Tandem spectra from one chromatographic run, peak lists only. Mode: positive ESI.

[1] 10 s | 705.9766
705.986:25 676.930:9 667.009:10 645.008:39 644.013:100 622.952:10 602.023:14 594.809:9 582.026:12 519.484:10 488.978:10 440.399:9 314.111:9 175.041:9

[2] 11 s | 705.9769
705.979:29 665.858:11 646.017:10 645.012:23 644.008:100 639.960:12 621.979:11 603.026:9 576.823:12 542.467:10 525.051:11 443.990:9 388.911:10 223.930:13

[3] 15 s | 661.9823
661.988:11 659.983:100 614.845:4 534.781:5 524.844:5 440.896:4 394.872:4 320.869:10 294.860:4 288.927:4 258.895:6 226.952:4 208.878:4 206.880:4

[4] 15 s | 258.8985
257.248:16 257.131:10 234.959:12 230.938:13 223.141:17 217.954:12 190.909:13 157.155:14 154.940:15 144.954:15 136.931:12 124.926:20 122.924:100

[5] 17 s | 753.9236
680.268:6 636.701:6 622.032:17 586.678:6 556.738:7 536.693:6 458.772:8 442.787:8 422.764:6 408.847:6 219.027:8 136.060:25 134.078:6 132.904:100

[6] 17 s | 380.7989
364.901:9 342.850:21 306.865:14 290.882:9 284.886:48 266.874:13 262.906:18 200.907:13 194.935:12 186.914:14 164.929:100 155.972:10 145.134:10 142.945:15

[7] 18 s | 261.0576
261.056:100 258.925:17 243.051:22 230.025:12 229.031:30 226.893:13 214.119:13 173.004:13 164.928:84 162.925:14 150.974:14 142.945:19 118.082:17 98.982:12

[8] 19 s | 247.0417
247.041:100 245.129:9 204.062:9 200.929:8 189.001:8 188.934:9 168.009:9 155.034:11 140.954:9 136.931:15 130.051:8 128.987:8 118.921:16 86.993:10

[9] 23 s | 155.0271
153.045:14 149.010:10 146.996:44 136.931:12 132.981:11 128.984:100 128.022:26 127.967:12 121.006:11 119.018:15 110.974:98 110.059:13 100.990:23 87.012:26

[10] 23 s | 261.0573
261.058:100 259.041:17 243.048:8 229.033:19 221.033:8 217.009:6 194.924:5 173.010:5 156.026:5 146.996:8 141.067:5 139.051:5 136.933:7 128.984:9

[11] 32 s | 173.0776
173.077:100 170.913:8 154.940:11 150.011:10 144.023:10 139.007:8 137.022:11 136.935:19 133.009:10 132.079:9 132.006:14 128.008:9 118.916:8 109.096:9

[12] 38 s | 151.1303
151.131:23 149.126:4 136.108:6 135.103:100 134.095:36 133.023:4 132.004:5 122.096:4 120.080:22 110.013:5 107.072:4 106.054:4 94.080:5 94.065:4

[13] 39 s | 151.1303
151.131:34 148.108:3 147.000:4 136.926:3 136.108:5 135.103:100 134.095:36 122.098:5 120.082:7 119.072:4 119.016:3 107.050:4 104.010:3 102.941:4

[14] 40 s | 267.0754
265.142:100 222.969:59 207.038:53 204.079:66 203.971:55 203.077:78 177.958:63 167.994:57 154.937:58 136.931:78 136.077:64 129.068:57 124.990:55 113.970:66

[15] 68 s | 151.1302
151.128:17 148.116:4 141.046:6 137.110:4 136.108:9 135.103:100 134.095:33 132.003:17 128.987:5 121.085:6 120.078:12 109.022:4 90.975:5 88.014:4

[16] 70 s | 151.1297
151.131:7 146.995:4 145.996:3 136.107:15 135.103:100 135.039:3 134.096:27 132.006:7 121.086:4 120.079:7 119.075:3 109.086:3 94.070:4 91.051:4

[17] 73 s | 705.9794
705.982:14 661.976:10 645.015:21 644.012:100 622.013:13 602.024:10 558.864:13 497.996:10 480.987:12 462.410:10 456.421:10 387.343:11 302.911:11 290.930:10

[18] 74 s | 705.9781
705.987:18 658.009:14 647.038:12 645.015:43 644.110:12 644.008:100 637.983:11 623.821:11 540.018:10 538.017:10 470.505:10 460.986:10 395.905:12 391.076:12

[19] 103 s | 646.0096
646.010:10 644.012:100 636.737:2 597.345:2 588.511:2 561.068:2 552.928:2 503.469:3 460.991:2 437.410:2 398.098:3 383.401:2

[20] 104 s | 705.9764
705.978:18 665.950:11 645.012:25 644.007:100 642.479:9 613.727:9 602.025:10 592.167:11 582.013:9 539.994:9 537.288:10 441.916:10 411.003:9 258.847:8

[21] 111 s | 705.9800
705.982:26 645.019:15 644.013:100 641.013:10 602.026:22 597.988:11 562.365:13 555.500:14 500.927:11 469.534:10 458.998:14 447.061:12 442.896:13 261.132:16

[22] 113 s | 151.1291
151.129:19 136.108:17 135.103:100 135.019:4 134.955:5 134.095:37 132.005:5 122.086:6 120.080:5 118.060:6 112.955:5 107.083:6 104.051:4 98.976:7

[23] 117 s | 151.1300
151.132:24 137.110:7 136.106:17 135.104:100 134.094:38 132.002:13 129.021:7 122.094:14 120.078:9 118.977:7 110.973:6 110.011:9 107.083:7 96.075:6

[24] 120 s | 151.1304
151.132:46 148.115:10 136.108:15 135.102:100 134.096:46 132.005:20 128.015:8 121.088:13 120.079:13 119.077:12 116.056:11 108.984:13 94.078:10 90.865:10

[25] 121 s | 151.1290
151.131:42 139.096:13 136.104:28 135.104:100 134.097:63 133.007:9 132.002:12 127.010:13 122.093:11 120.079:9 118.067:9 110.007:10 107.073:9 106.062:13

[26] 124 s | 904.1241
805.319:4 706.015:4 691.532:4 646.015:12 645.015:21 644.163:4 644.010:100 536.509:5 454.213:3 438.905:3 386.986:4 284.104:4 283.105:24 107.964:5

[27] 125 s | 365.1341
365.134:100 363.048:11 357.243:12 353.087:13 339.094:12 301.109:13 277.109:11 268.099:12 267.272:11 156.858:12 141.960:12 115.035:11 107.962:12 107.046:11

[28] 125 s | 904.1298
769.203:6 731.906:8 649.998:7 645.915:8 645.063:7 645.009:29 644.008:100 643.873:7 577.516:7 465.759:8 314.940:10 304.038:8 284.108:21 283.105:29

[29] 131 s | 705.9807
705.986:13 683.839:11 646.021:11 645.006:17 644.009:100 624.288:9 622.932:10 622.058:9 622.013:9 592.419:10 580.879:9 577.956:9 518.006:11 400.942:10

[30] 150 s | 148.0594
135.103:100 134.097:19 132.003:8 124.017:15 122.093:7 120.923:8 120.080:14 116.966:7 116.928:6 110.974:24 108.082:9 106.005:11 105.034:5 104.047:7

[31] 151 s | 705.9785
705.981:20 670.720:13 646.011:11 644.008:100 602.020:11 584.458:14 582.914:14 559.099:11 540.004:12 498.969:11 482.940:11 462.800:11 371.411:14 107.971:12

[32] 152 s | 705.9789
684.651:8 648.481:9 646.026:9 645.014:22 644.006:100 602.002:11 587.493:10 562.011:8 532.161:14 482.870:9 456.957:11 390.471:15 356.825:14 331.955:9

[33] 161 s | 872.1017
750.703:3 732.493:6 718.225:5 695.394:4 681.452:3 646.004:8 645.013:20 644.009:100 585.488:4 570.265:4 520.831:4 476.181:4 253.176:4 251.081:23

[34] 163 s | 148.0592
142.043:4 136.140:6 135.103:100 134.093:43 133.030:11 132.001:15 128.946:7 127.046:9 124.016:7 120.077:6 112.993:9 105.068:5 97.994:8

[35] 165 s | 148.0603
135.934:4 135.103:100 134.096:30 132.005:6 130.006:7 124.022:6 121.085:6 120.083:8 106.004:24 91.055:8 67.070:5

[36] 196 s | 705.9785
681.994:13 651.806:11 645.016:10 644.009:100 623.503:10 587.802:10 519.538:11 519.502:12 496.036:17 449.965:12 312.027:10 252.009:10 215.084:12 211.107:10

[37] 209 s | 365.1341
365.135:100 359.238:8 356.950:10 337.128:9 323.224:14 321.009:14 302.918:10 268.927:11 258.931:9 226.942:8 222.957:8 222.093:10 212.036:10 107.962:10

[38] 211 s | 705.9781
705.972:31 703.559:13 665.956:15 645.012:26 644.008:100 626.319:14 602.017:18 585.642:16 554.478:14 545.522:15 523.980:15 456.924:17 335.168:13 222.099:16

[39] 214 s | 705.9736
686.012:10 645.032:10 644.008:100 622.016:12 613.476:9 606.859:12 589.410:10 574.059:10 491.864:10 482.088:13 417.273:10 402.139:10 285.151:10 271.932:10

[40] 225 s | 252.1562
252.157:100 250.126:11 241.014:14 230.968:16 226.915:11 220.137:18 198.004:11 195.066:14 194.941:11 178.968:11 174.983:11 136.936:12 118.067:13 91.055:13

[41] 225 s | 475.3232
475.325:100 459.552:12 458.328:10 443.219:10 415.011:12 413.261:10 368.055:10 340.979:12 327.171:13 304.892:10 254.054:11 252.157:13 233.063:10 153.003:11

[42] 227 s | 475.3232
475.323:100 444.200:7 381.101:8 354.824:8 344.047:6 324.061:7 322.108:6 319.090:6 301.081:16 283.081:7 267.109:21 236.016:8 206.044:6 170.064:6

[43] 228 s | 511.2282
453.128:7 431.908:8 418.106:9 402.454:7 283.134:6 282.017:7 270.212:8 269.119:7 268.113:29 267.109:100 265.109:10 209.085:6 134.024:6 120.084:8

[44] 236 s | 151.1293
151.129:6 146.988:5 136.106:9 135.104:100 134.940:5 134.094:17 132.003:8 128.986:5 128.022:6 120.079:13 110.974:8 108.080:5 94.065:5 91.055:5

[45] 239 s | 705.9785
705.985:18 703.875:14 646.012:19 645.005:21 644.010:100 602.021:13 577.842:18 563.971:14 554.244:20 467.935:18 439.201:13 311.903:13 302.908:14 254.924:17

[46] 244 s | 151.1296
151.132:24 148.112:6 136.108:15 135.104:100 134.095:31 132.003:13 129.037:8 120.081:10 116.930:6 110.009:7 107.069:6 104.053:6 96.081:8 88.967:8

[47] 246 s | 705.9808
645.027:23 644.007:100 602.023:12 597.886:14 594.965:12 572.434:17 560.823:18 536.020:17 528.907:12 492.372:15 480.189:12 476.007:12 431.073:16 135.005:15

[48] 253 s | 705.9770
649.643:14 645.018:24 644.005:100 639.578:10 622.028:13 613.175:9 582.009:10 572.915:11 552.096:10 544.003:15 505.115:11 422.996:11 406.043:10 379.708:10

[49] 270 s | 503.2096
503.211:68 440.696:17 419.923:18 356.163:25 295.938:16 283.147:19 255.147:27 230.097:23 229.095:100 188.075:26 184.075:24 183.092:31 130.066:34 102.055:17

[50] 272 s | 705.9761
705.968:18 648.989:11 645.007:16 644.006:100 617.960:11 616.407:13 592.104:11 538.022:11 502.546:13 479.928:16 461.833:11 420.870:12 331.828:12 233.105:13

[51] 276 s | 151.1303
151.131:14 139.063:6 136.107:20 135.103:100 134.095:51 132.007:9 130.963:5 130.006:5 123.009:6 122.096:5 120.080:10 117.067:6 110.005:5 94.063:5

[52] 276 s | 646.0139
646.020:10 644.205:3 644.010:100 597.828:3 493.459:2 457.669:3 447.910:2 412.934:2 404.129:3 359.183:2 283.021:2 277.182:2 211.153:3 145.967:3

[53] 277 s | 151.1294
151.130:15 148.110:5 136.109:17 135.104:100 135.046:6 134.095:37 125.048:6 124.098:5 123.104:5 120.081:14 118.940:5 115.981:6 110.973:4 106.991:6

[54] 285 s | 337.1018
337.105:100 332.899:14 312.910:26 312.005:14 302.964:15 301.099:14 295.955:13 295.096:18 282.141:15 264.944:13 252.936:13 227.059:13 201.045:16 135.007:17

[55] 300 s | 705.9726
645.009:22 644.007:100 622.008:10 605.555:7 602.004:7 563.531:6 530.890:6 525.712:6 477.193:6 463.477:7 451.900:8 348.986:7 305.056:7 221.933:7

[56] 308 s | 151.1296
151.130:20 137.115:3 136.107:8 135.103:100 134.096:28 132.086:3 132.001:3 122.097:2 121.092:3 120.082:12 118.918:3 106.068:3 104.061:3 90.977:2

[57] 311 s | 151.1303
151.130:15 149.061:3 146.991:3 136.107:19 135.104:100 134.095:33 133.084:3 132.079:2 128.988:4 121.091:3 120.081:7 118.980:3 110.012:3 93.081:3

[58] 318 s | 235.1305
235.129:100 225.069:14 212.007:11 209.042:11 201.941:11 188.023:10 184.009:11 183.911:10 178.995:12 175.007:12 168.095:11 149.015:12 137.972:13 98.974:11

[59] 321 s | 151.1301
151.130:13 146.899:3 136.105:16 135.103:100 134.096:30 132.943:2 121.081:3 120.081:6 119.083:3 119.067:2 106.062:3 94.065:3 93.068:4 91.059:3

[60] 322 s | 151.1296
151.130:36 137.117:4 136.106:15 135.103:100 134.096:20 132.004:7 128.980:4 122.095:6 121.085:4 120.081:15 110.973:5 108.981:6 107.073:7 91.053:4

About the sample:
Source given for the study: mixed oral bacterial isolates
MS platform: maXis
Material: biofilm extract
Data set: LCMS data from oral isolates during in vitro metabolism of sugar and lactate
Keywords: oral bacteria
Repository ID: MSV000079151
